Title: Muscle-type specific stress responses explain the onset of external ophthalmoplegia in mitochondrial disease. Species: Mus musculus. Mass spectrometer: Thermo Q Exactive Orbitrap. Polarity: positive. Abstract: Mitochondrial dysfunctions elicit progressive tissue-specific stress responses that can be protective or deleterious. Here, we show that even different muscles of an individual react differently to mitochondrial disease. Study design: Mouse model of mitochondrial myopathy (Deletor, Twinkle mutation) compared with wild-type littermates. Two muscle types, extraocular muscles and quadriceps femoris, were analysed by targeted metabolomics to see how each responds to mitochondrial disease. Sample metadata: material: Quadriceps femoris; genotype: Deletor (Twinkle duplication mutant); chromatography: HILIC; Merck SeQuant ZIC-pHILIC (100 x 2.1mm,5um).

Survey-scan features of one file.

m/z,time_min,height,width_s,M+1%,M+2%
90.055,19.20,6.5e5,217,-,-
59.061,19.22,1.6e6,7,-,-
136.022,19.30,4.1e5,10,-,-
104.071,19.38,1.3e6,7,-,-
59.061,19.42,1.5e6,11,-,-
123.040,19.52,2.3e6,79,-,-
143.040,19.52,8.3e5,213,-,-
139.123,19.52,5.6e5,28,-,-
59.061,19.60,1.5e6,12,-,-
141.051,19.62,5.6e5,235,-,-
124.041,19.62,2.9e5,30,-,-
139.018,19.62,2.8e5,176,-,-
198.001,19.62,1.9e5,140,-,-
114.066,19.78,2.7e6,16,-,-
59.061,19.78,1.6e6,13,-,-
104.071,19.78,1.5e6,37,-,-
83.060,19.78,7.7e5,33,-,-
59.061,19.96,2.0e6,7,-,-
59.061,20.02,2.7e6,4,-,-
61.040,20.04,1.5e6,35,-,-
119.040,20.06,6.9e5,127,-,-
74.060,20.06,5.6e5,173,-,-
139.123,20.06,5.5e5,26,-,-
136.022,20.06,4.7e5,28,-,-
69.045,20.06,3.1e5,498,-,-
83.060,20.19,6.6e5,11,-,-
181.031,20.27,4.9e5,13,-,-
166.046,20.27,3.8e5,183,-,-
201.030,20.27,2.0e5,17,-,-
199.042,20.27,1.9e5,14,19,-
270.148,20.27,1.8e5,19,14,-
215.094,20.27,1.7e5,19,-,-
183.029,20.27,1.5e5,13,-,-
212.106,20.27,1.5e5,80,-,-
123.040,20.31,2.5e6,29,11,-
104.071,20.31,1.5e6,13,-,-
141.051,20.31,5.0e5,12,-,-
139.018,20.31,2.7e5,31,-,-
97.991,20.31,1.9e5,376,-,-
118.086,20.39,2.2e6,24,-,-
